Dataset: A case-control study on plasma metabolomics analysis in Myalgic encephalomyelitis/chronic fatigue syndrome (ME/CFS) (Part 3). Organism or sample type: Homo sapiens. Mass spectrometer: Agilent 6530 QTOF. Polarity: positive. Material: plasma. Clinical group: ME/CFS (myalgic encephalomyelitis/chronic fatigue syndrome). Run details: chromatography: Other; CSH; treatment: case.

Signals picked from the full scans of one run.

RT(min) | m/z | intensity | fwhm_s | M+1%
1.59 | 272.260 | 4.3e3 | 15 | -
1.59 | 351.294 | 2.6e3 | 3 | -
1.60 | 766.531 | 8.6e3 | 3 | 39
1.60 | 214.090 | 3.9e3 | 14 | -
1.60 | 167.098 | 3.3e3 | 2 | -
1.61 | 250.987 | 7.4e3 | 7 | -
1.61 | 258.100 | 6.5e3 | 48 | -
1.61 | 241.220 | 5.5e3 | 40 | -
1.61 | 242.122 | 5.0e3 | 31 | -
1.61 | 383.322 | 2.9e3 | 3 | -
1.61 | 140.074 | 2.3e3 | 3 | -
1.62 | 125.092 | 7.7e3 | 12 | -
1.62 | 360.250 | 4.7e3 | 3 | -
1.62 | 293.243 | 3.6e3 | 3 | -
1.62 | 367.267 | 3.3e3 | 18 | -
1.62 | 136.072 | 3.0e3 | 4 | -
1.63 | 240.223 | 2.7e3 | 3 | -
1.63 | 331.280 | 3.8e3 | 7 | -
1.63 | 123.089 | 2.5e3 | 5 | -
1.63 | 426.201 | 2.5e3 | 17 | -
1.64 | 502.371 | 9.5e3 | 3 | 44
1.64 | 611.244 | 6.2e3 | 4 | 46
1.64 | 330.334 | 4.8e3 | 5 | -
1.64 | 628.317 | 3.1e3 | 2 | -
1.64 | 222.113 | 2.4e3 | 5 | -
1.65 | 546.398 | 1.1e4 | 4 | 33
1.65 | 548.918 | 2.6e3 | 3 | -
1.66 | 458.347 | 6.2e3 | 3 | -
1.66 | 253.236 | 3.9e3 | 4 | -
1.66 | 544.335 | 3.1e3 | 4 | 36
1.66 | 214.190 | 2.5e3 | 20 | -
1.67 | 330.242 | 5.5e3 | 4 | -
1.67 | 414.321 | 3.9e3 | 2 | -
1.67 | 228.106 | 3.5e3 | 26 | -
1.67 | 572.375 | 2.6e3 | 3 | -
1.67 | 367.275 | 2.4e3 | 4 | -
1.67 | 231.135 | 2.4e3 | 2 | -
1.68 | 391.281 | 2.4e3 | 12 | -
1.68 | 130.101 | 2.9e3 | 3 | -
1.68 | 237.176 | 2.5e3 | 3 | -
1.69 | 357.344 | 2.6e3 | 4 | -
1.70 | 480.341 | 9.5e3 | 3 | -
1.70 | 341.352 | 5.0e3 | 3 | -
1.70 | 255.233 | 4.0e3 | 10 | -
1.71 | 551.930 | 2.4e3 | 12 | -
1.72 | 219.203 | 2.6e3 | 8 | -
1.73 | 230.139 | 7.2e3 | 13 | -
1.73 | 348.306 | 3.1e3 | 10 | 24
1.73 | 228.107 | 2.7e3 | 4 | -
1.74 | 125.095 | 7.4e3 | 7 | -
1.74 | 331.283 | 4.1e3 | 4 | -
1.74 | 146.069 | 2.3e3 | 6 | -
1.75 | 162.116 | 2.7e3 | 5 | -
1.76 | 380.282 | 3.6e3 | 8 | -
1.77 | 482.360 | 5.6e3 | 5 | -
1.77 | 453.228 | 3.4e3 | 17 | -
1.77 | 228.208 | 3.2e3 | 8 | -
1.77 | 559.952 | 2.3e3 | 5 | -
1.78 | 200.073 | 4.9e3 | 7 | -
1.78 | 140.080 | 2.3e3 | 4 | -
1.78 | 253.238 | 4.9e3 | 8 | -
1.78 | 239.147 | 3.7e3 | 6 | -
1.78 | 748.039 | 2.5e3 | 13 | -
1.79 | 175.126 | 4.3e3 | 2 | -
1.79 | 347.246 | 3.1e3 | 2 | -
1.80 | 228.105 | 4.1e3 | 9 | -
1.80 | 351.305 | 2.8e3 | 4 | -
1.81 | 167.016 | 2.4e3 | 7 | -
1.82 | 214.090 | 3.1e3 | 6 | -
1.82 | 133.140 | 2.4e3 | 10 | -
1.83 | 562.950 | 3.5e3 | 36 | -
1.83 | 356.352 | 2.7e3 | 4 | -
1.83 | 136.073 | 2.5e3 | 2 | -
1.83 | 440.218 | 2.3e3 | 5 | -
1.83 | 548.370 | 3.4e3 | 4 | -
1.83 | 453.232 | 2.8e3 | 7 | -
1.83 | 554.326 | 2.5e3 | 3 | -
1.84 | 272.260 | 4.2e3 | 4 | -
1.84 | 693.174 | 2.5e3 | 4 | -
1.84 | 748.038 | 2.4e3 | 11 | -
1.84 | 168.121 | 2.4e3 | 2 | -
1.85 | 532.337 | 5.9e3 | 4 | 42
1.85 | 616.314 | 3.6e3 | 4 | -
1.85 | 197.173 | 2.8e3 | 7 | -
1.85 | 635.222 | 2.6e3 | 3 | -
1.85 | 205.187 | 2.5e3 | 3 | -
1.86 | 599.243 | 8.0e3 | 4 | 35
1.86 | 166.099 | 7.6e3 | 59 | -
1.86 | 695.161 | 5.1e3 | 2 | -
1.86 | 139.122 | 3.7e3 | 4 | -
1.86 | 240.227 | 3.2e3 | 12 | -
1.87 | 230.139 | 9.3e3 | 57 | -
1.87 | 135.082 | 5.0e3 | 42 | -
1.87 | 239.148 | 3.6e3 | 5 | -
1.88 | 402.356 | 9.0e3 | 4 | 33
1.88 | 218.120 | 2.9e3 | 12 | -
1.88 | 168.117 | 2.3e3 | 3 | -
1.88 | 138.121 | 3.7e3 | 4 | -
1.88 | 167.096 | 2.4e3 | 4 | -
1.89 | 304.302 | 6.6e3 | 4 | -
1.90 | 304.299 | 6.8e3 | 3 | -
1.90 | 214.086 | 2.8e3 | 5 | -
1.90 | 644.495 | 2.3e3 | 3 | -
1.92 | 556.438 | 3.9e3 | 4 | -
1.92 | 600.468 | 3.6e3 | 3 | -
1.92 | 224.128 | 3.3e3 | 15 | -
1.92 | 239.152 | 3.2e3 | 3 | -
1.92 | 125.093 | 7.0e3 | 11 | -
1.93 | 508.373 | 5.7e3 | 4 | -
1.93 | 255.230 | 4.2e3 | 3 | -
1.94 | 468.389 | 6.8e3 | 2 | -
1.94 | 151.096 | 5.4e3 | 50 | -
1.94 | 179.122 | 2.8e3 | 3 | -
1.94 | 214.190 | 2.7e3 | 3 | -
1.94 | 136.070 | 2.4e3 | 4 | -
1.95 | 372.345 | 5.5e3 | 3 | -
1.95 | 272.264 | 3.1e3 | 3 | -
1.96 | 275.275 | 6.1e3 | 7 | -
1.96 | 424.360 | 5.0e3 | 3 | -
1.96 | 551.925 | 3.2e3 | 13 | -
1.96 | 326.375 | 2.4e3 | 2 | -
1.97 | 228.210 | 3.4e3 | 5 | -
1.97 | 168.115 | 2.5e3 | 8 | -
1.97 | 336.312 | 4.1e3 | 4 | -
1.97 | 130.101 | 3.2e3 | 11 | -
1.97 | 219.205 | 2.5e3 | 14 | -
1.98 | 350.305 | 9.9e3 | 16 | -
1.98 | 167.016 | 3.2e3 | 2 | -
1.98 | 276.197 | 3.0e3 | 10 | -
1.98 | 367.267 | 2.8e3 | 14 | -
1.98 | 440.218 | 2.3e3 | 6 | -
1.99 | 231.139 | 2.3e3 | 9 | -
2.00 | 272.259 | 4.0e3 | 2 | -
2.00 | 162.116 | 4.0e3 | 3 | -
2.00 | 924.016 | 3.6e3 | 47 | -
2.00 | 545.929 | 2.4e3 | 10 | -
2.01 | 331.284 | 4.2e3 | 5 | -
2.02 | 666.433 | 5.4e3 | 3 | -
2.02 | 136.075 | 2.8e3 | 4 | -
2.02 | 351.301 | 2.5e3 | 3 | -
2.02 | 240.225 | 2.4e3 | 5 | -
2.04 | 226.212 | 6.9e3 | 4 | -
2.04 | 146.981 | 3.3e3 | 16 | -
2.05 | 228.204 | 3.2e3 | 7 | -
2.06 | 242.123 | 4.4e3 | 4 | -
2.06 | 228.105 | 3.6e3 | 7 | -
2.07 | 146.153 | 2.4e3 | 22 | -
2.07 | 440.218 | 2.4e3 | 2 | -
2.08 | 253.239 | 5.1e3 | 14 | -
2.08 | 214.194 | 2.8e3 | 10 | -
2.09 | 331.279 | 4.1e3 | 5 | -
2.09 | 130.104 | 2.9e3 | 3 | -
2.09 | 663.450 | 2.4e3 | 17 | -
2.10 | 228.208 | 2.7e3 | 3 | -
2.11 | 544.366 | 2.7e3 | 2 | -
2.12 | 430.384 | 2.8e3 | 7 | -
2.12 | 367.267 | 4.2e3 | 13 | -
2.12 | 239.149 | 3.8e3 | 14 | -
2.12 | 783.495 | 2.5e3 | 44 | -
2.14 | 283.262 | 4.2e3 | 54 | -
2.14 | 162.115 | 3.6e3 | 8 | -
2.15 | 138.126 | 3.9e3 | 4 | -
2.15 | 272.259 | 3.7e3 | 4 | -
2.15 | 360.362 | 2.7e3 | 3 | -
2.15 | 308.209 | 2.6e3 | 13 | -
2.15 | 383.325 | 2.4e3 | 5 | -
2.16 | 323.196 | 5.9e3 | 31 | 32
2.16 | 242.119 | 4.4e3 | 15 | -
2.16 | 157.113 | 2.4e3 | 4 | -
2.17 | 214.089 | 3.8e3 | 5 | -
2.17 | 480.338 | 2.6e3 | 4 | -
2.17 | 239.148 | 3.1e3 | 4 | -
2.17 | 246.239 | 2.5e3 | 6 | -
2.18 | 379.237 | 4.2e3 | 4 | -
2.18 | 255.234 | 3.9e3 | 6 | -
2.19 | 270.022 | 2.7e3 | 20 | -
2.19 | 348.295 | 2.7e3 | 2 | -
2.19 | 411.177 | 2.4e3 | 4 | -
2.20 | 138.122 | 3.8e3 | 6 | -
2.21 | 253.236 | 5.2e3 | 3 | -
2.21 | 331.280 | 5.0e3 | 4 | -
2.22 | 272.265 | 3.6e3 | 9 | -
2.22 | 331.284 | 3.3e3 | 3 | -
2.22 | 474.341 | 4.9e3 | 3 | -
2.22 | 482.401 | 3.3e3 | 3 | -
2.22 | 246.242 | 2.8e3 | 5 | -
2.23 | 212.195 | 8.9e3 | 48 | -
2.23 | 214.190 | 3.6e3 | 5 | -
2.24 | 139.122 | 4.7e3 | 25 | -
2.24 | 544.926 | 2.6e3 | 6 | -
2.24 | 649.233 | 2.4e3 | 5 | -
2.25 | 205.188 | 2.9e3 | 12 | -
2.25 | 651.234 | 2.7e3 | 4 | -
2.25 | 301.289 | 2.3e3 | 8 | -
2.25 | 838.633 | 2.3e3 | 4 | 46
2.26 | 546.354 | 7.3e3 | 5 | 43
2.26 | 630.329 | 4.9e3 | 5 | 36
2.26 | 214.090 | 3.5e3 | 14 | -
2.26 | 568.337 | 3.0e3 | 3 | -
2.26 | 426.200 | 2.9e3 | 12 | -
